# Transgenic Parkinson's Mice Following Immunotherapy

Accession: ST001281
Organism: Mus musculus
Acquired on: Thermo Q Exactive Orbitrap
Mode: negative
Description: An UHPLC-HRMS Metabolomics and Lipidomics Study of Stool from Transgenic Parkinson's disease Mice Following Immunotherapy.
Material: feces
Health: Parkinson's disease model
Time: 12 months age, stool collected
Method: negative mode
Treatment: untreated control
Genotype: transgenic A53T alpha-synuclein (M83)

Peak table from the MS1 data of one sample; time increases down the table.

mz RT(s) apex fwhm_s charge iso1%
520.800 216 3.8e4 29 - -
248.924 216 3.7e4 7 - -
212.882 216 2.9e4 4 - -
384.865 216 2.7e4 11 - -
384.999 216 1.8e4 5 - -
1236.757 216 1.8e4 86 - -
212.937 216 1.6e4 6 - -
476.943 216 1.4e4 27 - -
1156.735 216 1.3e4 25 - -
589.826 216 1.3e4 17 - -
212.944 216 2.6e4 18 - -
248.910 216 1.6e4 4 - -
383.855 216 1.4e4 13 - -
596.767 216 1.5e4 37 - -
614.819 216 1.5e4 7 - -
212.900 217 4.7e4 29 - -
382.914 217 4.0e4 268 - -
248.916 217 3.2e4 7 - -
212.878 217 2.8e4 9 - -
380.925 217 2.3e4 193 - -
448.812 217 1.8e4 77 - -
727.804 217 1.3e4 11 - -
248.994 217 2.4e4 8 - -
248.931 217 2.1e4 4 - -
384.879 217 1.5e4 2 - -
384.984 217 1.3e4 4 - -
820.789 218 3.1e4 101 - -
433.333 218 3.1e4 11 - -
248.982 218 2.2e4 17 - -
384.976 218 1.9e4 44 - -
248.920 219 4.8e4 4 - -
924.824 219 4.4e4 227 - -
384.858 219 3.3e4 4 - -
1208.746 219 3.0e4 33 - -
385.021 219 2.0e4 6 - -
212.946 219 1.9e4 4 - -
964.807 220 2.3e4 137 - -
212.929 220 1.5e4 9 - -
1226.721 220 1.4e4 28 - -
953.777 221 3.3e4 163 - -
354.843 221 1.3e4 9 - -
377.274 221 1.3e4 17 - -
942.815 221 2.9e4 77 - -
547.326 221 2.0e4 10 - -
1382.687 221 1.4e4 5 - -
342.948 221 1.3e4 16 - -
735.797 222 1.5e4 27 - -
868.772 222 1.4e4 27 - -
1017.896 222 2.3e4 125 - -
926.808 222 1.8e4 29 - -
1596.678 222 1.3e4 9 - -
1068.752 222 1.3e4 8 - -
384.895 223 1.4e4 10 - -
210.884 223 1.4e4 7 - -
430.862 224 1.5e4 9 - -
477.305 224 1.3e4 7 - -
779.827 224 1.4e4 26 - -
249.001 225 3.8e4 9 - -
212.944 225 2.3e4 18 - -
249.012 225 1.7e4 2 - -
300.068 226 1.4e4 2 - -
319.873 226 1.4e4 20 - -
727.803 226 1.3e4 3 - -
790.836 227 4.6e4 226 - -
1467.723 227 1.3e4 8 - -
212.897 227 1.9e4 7 - -
1344.721 227 1.8e4 90 - -
361.873 227 1.5e4 17 - -
212.938 227 1.4e4 4 - -
1054.780 227 1.4e4 6 - -
1126.783 227 2.3e4 27 - -
248.994 227 2.1e4 6 - -
384.999 227 1.5e4 2 - -
384.863 228 2.5e4 3 - -
689.810 228 1.5e4 12 - -
1262.756 228 1.4e4 4 - -
1056.795 228 1.4e4 14 - -
1209.748 229 1.4e4 7 - -
470.873 229 1.5e4 9 - -
311.899 229 1.5e4 9 - -
1346.719 229 1.3e4 18 - -
464.879 229 1.3e4 21 - -
790.867 229 1.3e4 17 - -
369.321 229 1.7e4 7 - -
686.840 229 1.5e4 23 - -
385.013 230 2.8e4 8 - -
1196.774 230 1.5e4 27 - -
1074.770 231 4.1e4 140 - -
283.857 231 1.5e4 16 - -
796.802 231 1.4e4 22 - -
430.863 231 1.4e4 10 - -
655.894 231 1.3e4 7 - -
656.776 231 1.3e4 6 - -
701.811 231 1.3e4 16 - -
1230.741 231 6.3e4 182 - -
325.868 231 1.9e4 167 - -
650.824 231 1.3e4 11 - -
368.318 232 5.8e4 9 - -
248.998 232 2.7e4 2 - -
920.825 232 2.1e4 27 - -
